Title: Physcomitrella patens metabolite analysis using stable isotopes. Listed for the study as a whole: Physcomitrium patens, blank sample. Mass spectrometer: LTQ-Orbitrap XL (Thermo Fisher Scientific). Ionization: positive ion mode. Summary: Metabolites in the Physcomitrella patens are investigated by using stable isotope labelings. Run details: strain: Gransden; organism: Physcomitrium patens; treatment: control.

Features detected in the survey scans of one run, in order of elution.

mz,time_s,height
182.985,24,2.5e5
110.020,38,2.1e5
158.003,45,4.1e5
158.961,52,5.5e5
186.956,52,4.8e5
182.985,52,2.7e5
110.020,52,2.0e5
110.020,57,2.0e5
158.003,59,3.8e5
158.003,69,4.2e5
158.003,76,4.3e5
186.956,79,6.5e5
158.961,79,6.4e5
158.003,100,4.1e5
186.956,125,4.7e5
158.003,128,3.8e5
158.961,136,3.2e5
158.961,156,2.5e5
158.961,164,2.4e5
158.003,169,3.6e5
158.961,188,2.2e5
158.003,201,3.0e5
158.003,217,2.6e5
232.980,254,3.5e5
151.035,275,9.2e6
156.014,275,8.4e5
125.986,275,3.5e5
167.013,275,3.3e5
149.953,275,3.3e5
102.034,275,2.0e5
110.009,276,4.1e6
265.016,276,1.2e6
152.036,276,1.1e6
128.019,276,1.0e6
223.989,276,8.6e5
111.010,276,5.1e5
169.046,276,4.7e5
242.000,276,4.3e5
197.041,276,3.6e5
194.975,276,2.7e5
132.998,276,2.4e5
224.990,276,2.4e5
225.987,276,2.3e5
151.035,278,8.3e6
128.019,278,9.3e5
190.979,278,7.1e5
149.953,278,5.9e5
263.933,278,3.1e5
304.960,278,2.6e5
153.948,278,2.2e5
186.956,282,2.2e5
244.166,285,3.7e5
232.980,290,3.8e5
182.985,295,2.2e5
147.113,303,2.0e6
164.074,310,1.0e6
156.077,310,2.8e5
106.951,312,2.4e5
202.030,312,2.0e5
274.873,314,6.7e5
358.835,314,4.6e5
190.912,314,4.4e5
694.680,314,4.3e5
122.925,316,7.6e6
526.758,316,5.8e5
442.796,316,5.0e5
610.719,316,4.3e5
778.642,316,3.6e5
862.603,316,2.9e5
946.565,316,2.3e5
290.847,318,6.2e6
206.886,318,4.8e6
542.731,318,2.7e6
458.770,318,2.4e6
374.809,318,1.8e6
626.693,318,1.3e6
710.654,318,1.1e6
175.118,318,9.9e5
189.160,318,9.6e5
794.616,318,9.5e5
878.577,318,7.8e5
962.539,318,4.7e5
212.842,318,4.6e5
380.765,318,4.4e5
464.726,318,4.0e5
296.804,318,3.8e5
548.688,318,3.3e5
632.649,318,2.9e5
716.610,318,2.7e5
546.727,318,2.7e5
1046.500,318,2.5e5
800.572,318,2.3e5
837.595,318,1.9e5
798.611,318,1.9e5
122.925,320,8.7e6
213.075,321,3.9e6
251.031,321,2.3e6
334.992,321,1.8e6
418.953,321,1.5e6
586.876,321,1.1e6
